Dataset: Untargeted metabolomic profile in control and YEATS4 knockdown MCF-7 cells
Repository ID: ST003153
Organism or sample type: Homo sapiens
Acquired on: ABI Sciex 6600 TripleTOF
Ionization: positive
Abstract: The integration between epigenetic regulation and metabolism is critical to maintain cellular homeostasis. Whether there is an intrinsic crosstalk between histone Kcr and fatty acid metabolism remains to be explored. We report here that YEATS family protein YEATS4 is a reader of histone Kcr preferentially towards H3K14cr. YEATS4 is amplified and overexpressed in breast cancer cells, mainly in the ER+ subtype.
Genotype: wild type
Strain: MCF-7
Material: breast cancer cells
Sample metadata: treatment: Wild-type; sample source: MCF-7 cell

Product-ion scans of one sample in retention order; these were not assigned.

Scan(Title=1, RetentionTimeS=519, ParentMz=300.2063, mz=[45.0343, 46.0644, 71.0843, 83.0884, 89.0618, 95.0849, 98.9761, 109.1005, 123.0639, 136.0637, 136.9339, 154.9384, 193.1168, 194.1200, 195.1140, 199.9094, 214.9581, 241.1298], int=[50, 50, 50, 50, 100, 50, 75, 50, 50, 75, 75, 50, 50, 50, 50, 50, 50, 75])

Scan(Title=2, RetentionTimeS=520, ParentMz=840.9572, mz=[84.0546, 167.9188, 217.9375, 233.0220, 237.8393, 238.8786, 242.9139, 246.1069, 247.0625, 255.8336, 259.0400, 262.0161, 649.0162, 668.7228, 697.3370, 739.4108, 779.1628, 840.9664], int=[67, 67, 67, 33, 33, 33, 33, 33, 33, 33, 33, 67, 67, 67, 67, 67, 67, 100])

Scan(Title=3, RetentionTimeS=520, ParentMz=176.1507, mz=[60.0576, 61.0594, 70.0666, 71.0701, 84.0855, 85.0846, 117.0755], int=[18, 6, 77, 100, 8, 9, 4])

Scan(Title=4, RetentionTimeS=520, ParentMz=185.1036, mz=[45.0362, 57.0723, 58.0671, 60.0816, 67.0552, 70.0678, 71.0701, 72.0783, 84.0816, 87.1005, 98.0819, 98.9873, 105.1126, 125.0032, 126.0061, 167.0712], int=[5, 7, 79, 7, 14, 32, 8, 19, 57, 100, 20, 49, 7, 45, 32, 8])

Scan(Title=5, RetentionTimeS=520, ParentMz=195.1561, mz=[44.0402, 45.0334, 54.9801, 58.0682, 59.0479, 64.9680, 67.0529, 69.0329, 70.0654, 76.0400, 84.0855, 87.1032, 98.0791, 98.9915, 125.0079, 126.0092, 159.9605, 163.0503], int=[25, 75, 25, 75, 25, 25, 25, 25, 50, 50, 50, 100, 50, 50, 50, 50, 50, 50])

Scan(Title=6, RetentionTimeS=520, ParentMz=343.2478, mz=[58.0671, 70.0678, 84.0829, 100.0781, 101.0293, 110.9121, 111.8465, 113.0686, 118.0965, 128.0732, 154.0807, 156.0740, 172.9513, 195.0021, 201.1293, 215.1539, 240.2468, 343.2445], int=[22, 16, 16, 48, 11, 5, 5, 11, 5, 84, 11, 22, 11, 11, 11, 16, 16, 100])

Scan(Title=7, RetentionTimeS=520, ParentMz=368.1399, mz=[42.9465, 123.1637, 126.0613, 129.0085, 135.0018, 148.0543, 148.8557, 151.0982, 153.0027, 153.8435, 160.0868, 162.9068, 168.1083, 173.9990, 177.1535, 244.1640, 261.0184, 343.2393], int=[100, 50, 50, 50, 50, 50, 50, 50, 50, 50, 50, 50, 50, 100, 100, 100, 100, 100])

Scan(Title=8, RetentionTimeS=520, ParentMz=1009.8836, mz=[105.0823, 108.0345, 388.7102, 444.9947, 463.3927, 463.7800, 469.1555, 480.2889, 480.8805, 489.9651, 538.6251, 555.6263, 687.1501, 739.9001, 779.7278, 819.9435, 942.7268, 1000.7234], int=[100, 100, 100, 100, 50, 50, 50, 50, 50, 100, 100, 100, 100, 100, 100, 100, 100, 100])

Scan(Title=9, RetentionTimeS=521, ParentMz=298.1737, mz=[136.0670, 148.0886, 165.0936, 166.1027, 178.1033, 193.1149, 194.1005, 195.1298, 239.1221], int=[6, 4, 13, 24, 25, 100, 11, 9, 95])

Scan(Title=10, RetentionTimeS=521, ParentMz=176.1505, mz=[60.0566, 70.0666, 71.0701, 84.0804, 85.0834, 117.0741, 131.1033], int=[16, 70, 100, 5, 9, 6, 5])

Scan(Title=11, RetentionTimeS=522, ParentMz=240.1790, mz=[43.0147, 45.0362, 58.0640, 69.0703, 70.0678, 71.0677, 73.0336, 84.0830, 98.8727, 98.9775, 99.9755, 112.0785, 138.9659, 162.0882, 180.9768, 205.1012, 215.9360, 240.1750], int=[33, 67, 67, 67, 67, 100, 100, 67, 33, 67, 67, 67, 100, 100, 100, 67, 67, 67])

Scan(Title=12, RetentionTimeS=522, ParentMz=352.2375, mz=[46.0644, 81.0009, 86.1027, 111.8599, 149.0290, 152.1071, 156.0689, 178.0526, 186.0293, 241.1561, 243.0520, 282.1743, 298.9075, 316.1726, 334.1794, 335.0406, 338.8275, 352.2415], int=[12, 12, 12, 12, 6, 6, 6, 12, 19, 12, 12, 12, 12, 12, 19, 12, 12, 100])
